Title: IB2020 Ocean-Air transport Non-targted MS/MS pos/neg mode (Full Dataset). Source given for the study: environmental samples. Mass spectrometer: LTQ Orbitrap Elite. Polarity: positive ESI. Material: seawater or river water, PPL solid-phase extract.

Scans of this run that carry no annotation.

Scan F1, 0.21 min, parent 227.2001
mz[227.1982] = 100 | mz[209.1639] = 12 | mz[100.1116] = 4 | mz[199.1105] = 3 | mz[102.9656] = 2 | mz[68.9229] = 2 | mz[195.2020] = 2 | mz[92.1195] = 1 | mz[59.0302] = 1 | mz[139.1308] = 1 | mz[71.8845] = 1 | mz[105.0508] = 1 | mz[68.9263] = 1

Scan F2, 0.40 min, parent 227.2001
mz[227.1979] = 100 | mz[209.1634] = 13 | mz[100.1114] = 3 | mz[199.0379] = 2 | mz[199.0747] = 2 | mz[164.8409] = 2 | mz[167.0690] = 2 | mz[153.0528] = 2 | mz[63.0409] = 1

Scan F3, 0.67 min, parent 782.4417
mz[256.8192] = 100 | mz[254.8221] = 62 | mz[258.8161] = 39 | mz[314.7773] = 35 | mz[372.7357] = 33 | mz[80.9471] = 28 | mz[198.8609] = 26 | mz[196.8638] = 25 | mz[374.7314] = 24 | mz[316.7743] = 20 | mz[312.7805] = 14 | mz[432.6905] = 14 | mz[430.6934] = 13 | mz[370.7390] = 9 | mz[82.9442] = 8 | mz[200.8580] = 6 | mz[490.6502] = 5 | mz[376.7257] = 4

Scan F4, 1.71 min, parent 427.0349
mz[427.0338] = 100 | mz[269.1119] = 66 | mz[271.1275] = 27 | mz[299.1223] = 11 | mz[300.1301] = 5 | mz[285.1068] = 5 | mz[244.0805] = 4 | mz[283.1275] = 3 | mz[241.1169] = 3 | mz[213.0857] = 3 | mz[212.0544] = 3 | mz[253.1174] = 2 | mz[257.0757] = 2 | mz[203.0783] = 2 | mz[216.0857] = 2 | mz[239.1018] = 2 | mz[332.1211] = 1 | mz[412.0101] = 1

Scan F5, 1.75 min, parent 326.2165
mz[326.2176] = 100 | mz[88.0750] = 21 | mz[308.2052] = 12 | mz[132.1012] = 3 | mz[308.1133] = 2 | mz[308.0760] = 1 | mz[114.0907] = 1 | mz[176.1279] = 1 | mz[180.0879] = 1 | mz[220.1539] = 1 | mz[70.0646] = 1 | mz[280.1188] = 1 | mz[308.1532] = 1 | mz[290.1038] = 1

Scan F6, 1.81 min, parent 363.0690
mz[363.0675] = 100 | mz[243.1192] = 6 | mz[345.1041] = 5 | mz[317.1117] = 3 | mz[345.1426] = 2 | mz[283.1146] = 2 | mz[142.9379] = 1 | mz[289.1171] = 1 | mz[335.1222] = 1 | mz[319.1247] = 1 | mz[345.0620] = 1 | mz[346.0901] = 1 | mz[301.1136] = 1 | mz[185.0932] = 1 | mz[277.1159] = 1 | mz[253.2631] = 1

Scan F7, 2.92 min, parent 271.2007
mz[271.2000] = 100 | mz[225.0896] = 5 | mz[243.1005] = 4 | mz[225.1253] = 4 | mz[253.1219] = 4 | mz[253.0864] = 4 | mz[200.1269] = 3 | mz[197.0945] = 2 | mz[211.0745] = 2 | mz[199.0742] = 2 | mz[229.1226] = 2 | mz[215.1055] = 2 | mz[115.0857] = 2 | mz[229.0858] = 2 | mz[209.1345] = 2 | mz[201.0899] = 2 | mz[199.1098] = 2 | mz[183.1155] = 2

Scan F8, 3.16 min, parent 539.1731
mz[539.1711] = 100 | mz[419.2227] = 2

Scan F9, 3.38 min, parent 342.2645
mz[342.2628] = 100 | mz[324.2527] = 42 | mz[322.2477] = 3 | mz[229.1797] = 3 | mz[211.1702] = 3 | mz[210.1671] = 3 | mz[228.1772] = 2 | mz[209.1637] = 2

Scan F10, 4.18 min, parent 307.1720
mz[185.1355] = 100 | mz[307.1716] = 75 | mz[186.1387] = 8 | mz[153.1093] = 1 | mz[105.0328] = 1 | mz[85.0833] = 1 | mz[275.1458] = 1

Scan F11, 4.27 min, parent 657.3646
mz[657.3628] = 100

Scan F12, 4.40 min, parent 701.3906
mz[701.3887] = 100
